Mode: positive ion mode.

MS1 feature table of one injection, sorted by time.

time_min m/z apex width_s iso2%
17.75 514.521 6.7e1 5 -
17.75 427.396 6.6e1 9 -
17.75 406.334 6.4e1 13 -
17.75 810.667 5.7e1 4 -
17.75 458.361 5.5e1 4 -
17.75 511.384 5.4e1 9 -
17.75 611.172 5.0e1 7 -
17.75 808.680 4.7e1 3 -
17.76 559.481 1.6e2 46 -
17.76 503.422 1.5e2 14 -
17.76 527.426 1.4e2 8 -
17.76 712.614 1.4e2 20 -
17.76 453.407 1.4e2 3 -
17.76 433.343 1.3e2 16 -
17.76 409.349 1.2e2 17 -
17.76 696.611 1.2e2 7 -
17.76 655.564 1.2e2 15 -
17.76 597.493 1.2e2 4 -
17.76 726.631 1.1e2 21 -
17.76 484.483 1.0e2 8 -
17.76 435.360 1.0e2 9 -
17.76 673.617 9.7e1 4 -
17.76 425.369 9.7e1 4 -
17.76 380.327 9.6e1 12 -
17.76 393.311 7.6e1 11 -
17.76 322.294 7.4e1 9 -
17.76 739.608 6.9e1 4 -
17.76 610.171 6.2e1 14 -
17.77 526.421 1.6e2 9 -
17.77 598.508 1.6e2 11 -
17.77 515.419 1.3e2 10 -
17.77 488.411 1.3e2 5 -
17.77 501.405 1.2e2 13 -
17.77 335.277 1.1e2 10 -
17.77 423.350 1.1e2 3 -
17.77 555.442 1.0e2 12 -
17.77 568.461 1.0e2 10 -
17.77 611.617 9.7e1 3 -
17.77 711.606 9.0e1 7 -
17.77 442.425 8.1e1 23 -
17.77 666.566 7.9e1 6 -
17.77 772.603 5.8e1 4 -
17.77 451.393 1.5e2 31 -
17.77 625.634 9.5e1 8 -
17.77 554.446 9.3e1 6 -
17.77 486.390 8.8e1 5 -
17.77 379.299 8.6e1 5 -
17.77 523.847 7.1e1 7 -
17.77 639.651 6.3e1 3 -
17.77 906.702 5.6e1 5 -
17.77 430.331 4.8e1 7 -
17.78 421.344 1.4e2 32 -
17.78 682.610 1.3e2 5 -
17.78 217.106 1.1e2 41 -
17.78 431.325 9.9e1 8 -
17.78 482.820 5.4e1 7 -
17.81 683.609 1.4e2 5 -
17.82 375.788 7.6e1 3 -
17.83 270.887 1.5e2 5 -
17.83 183.961 1.5e2 3 -
17.83 201.981 9.8e1 3 -
17.83 462.819 9.4e1 3 -
17.83 137.969 5.6e1 5 -
17.84 284.835 1.5e2 2 -
17.84 158.006 1.4e2 12 -
17.84 140.962 7.8e1 14 -
17.84 267.836 5.6e1 3 -
17.84 253.839 5.2e1 5 -
17.84 178.992 3.9e1 3 -
17.85 130.011 8.5e1 12 -
17.85 165.987 7.0e1 6 -
17.85 109.023 5.4e1 12 -
17.87 277.863 1.4e2 8 -
17.87 241.886 1.1e2 6 -
17.87 110.522 8.5e1 14 -
17.87 279.861 6.7e1 5 -
17.87 396.766 3.4e1 3 -
17.88 138.996 6.5e1 5 -
17.88 163.995 5.4e1 11 -
17.88 512.812 4.6e1 9 -
17.88 242.888 4.2e1 7 -
17.88 282.906 3.7e1 6 -
17.88 153.955 1.5e2 8 -
17.88 171.994 1.2e2 5 -
17.88 494.795 7.0e1 4 -
17.88 112.965 6.0e1 4 -
17.88 102.018 4.9e1 5 -
17.88 246.941 4.0e1 4 -
17.89 305.879 6.6e1 7 -
17.89 178.996 3.6e1 3 -
17.89 416.784 3.5e1 7 -
17.90 254.859 7.6e1 13 -
17.90 145.935 7.3e1 7 -
17.91 275.885 1.1e2 7 -
17.91 152.959 5.2e1 9 -
17.91 127.969 3.7e1 9 -
17.92 275.889 1.1e2 13 -
17.92 183.989 9.0e1 7 -
17.92 276.893 6.2e1 3 -
17.92 180.995 5.7e1 8 -
